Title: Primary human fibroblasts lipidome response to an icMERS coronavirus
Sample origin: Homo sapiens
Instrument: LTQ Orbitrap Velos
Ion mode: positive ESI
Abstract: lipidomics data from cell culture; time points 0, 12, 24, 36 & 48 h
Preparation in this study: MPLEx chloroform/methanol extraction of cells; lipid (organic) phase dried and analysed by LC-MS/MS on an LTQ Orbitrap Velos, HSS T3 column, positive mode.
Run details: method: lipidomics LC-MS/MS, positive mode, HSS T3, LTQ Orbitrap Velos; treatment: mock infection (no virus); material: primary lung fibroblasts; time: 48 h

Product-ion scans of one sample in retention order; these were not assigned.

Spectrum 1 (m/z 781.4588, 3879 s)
# mz int
184.0671 121
389.3581 182
390.4155 172
392.3323 635
393.3291 245
413.4899 202
420.4708 152
597.6866 101
598.6367 76
639.7778 109
656.7405 65
657.6324 65
721.5667 999
722.5944 539
737.6605 725
738.6360 360
762.7280 147
763.7839 174

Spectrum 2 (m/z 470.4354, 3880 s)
# mz int
270.2515 999

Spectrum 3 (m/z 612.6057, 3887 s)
# mz int
262.2585 999
263.0870 25
264.3326 28
357.1808 26
595.5459 21

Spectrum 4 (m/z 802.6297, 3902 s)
# mz int
184.0182 763
184.9419 40
617.7590 23
661.7607 999
678.7613 168
679.8832 26
759.7817 41
783.8712 25
784.9488 47

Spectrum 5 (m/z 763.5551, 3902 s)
# mz int
124.9997 79
184.0734 999
185.0768 242
186.0776 103

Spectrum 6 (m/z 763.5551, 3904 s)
# mz int
184.0052 999
185.0576 195
185.9851 58
579.6997 100
623.5963 49
639.8544 31
640.8167 35
665.9620 23
704.7148 24
705.6805 86
719.0527 23
719.7404 239
745.7844 32
746.7372 53
755.1830 34
755.8416 23

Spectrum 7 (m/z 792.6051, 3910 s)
# mz int
124.9997 37
184.0734 999
185.0771 167
186.0778 151
187.0811 36
294.3156 23
607.5580 30
651.5360 21
705.5001 20

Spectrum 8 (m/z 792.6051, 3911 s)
# mz int
184.0008 999
184.9935 331
186.0697 210
605.6572 103
606.7079 128
607.6463 784
651.6280 353
667.8474 76
668.8197 98
705.7512 85
732.6713 83
733.6263 183
734.7399 69
749.7372 59
762.6857 100
773.9261 109
774.8521 132
783.4467 55

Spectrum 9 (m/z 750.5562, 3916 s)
# mz int
146.9818 33
184.0735 186
185.0771 43
327.0784 22
453.2189 126
579.3600 455
626.5842 216
705.5007 999

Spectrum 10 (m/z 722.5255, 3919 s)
# mz int
184.0186 999
185.0985 324
186.1454 112
581.5359 97
594.5343 69
595.5405 185
596.6669 79
597.6939 51
598.7874 141
599.6489 236
635.6757 372
662.8429 60
663.5931 82
677.7211 60
687.8137 97
703.8213 90
704.9352 296
705.7487 692

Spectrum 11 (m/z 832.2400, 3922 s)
# mz int
147.0658 54
149.0449 297
167.0555 47
184.0734 181
221.0844 450
225.0431 179
239.0950 176
266.9991 78
281.0511 389
285.0097 222
299.0617 391
341.0177 221
344.9764 86
355.0700 999
359.0285 221
400.9846 114
415.0367 242
429.0884 63

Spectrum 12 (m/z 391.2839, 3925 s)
# mz int
71.0458 151
113.0480 290
148.9700 999
166.9646 221
261.0357 181
279.1725 969
373.4185 39
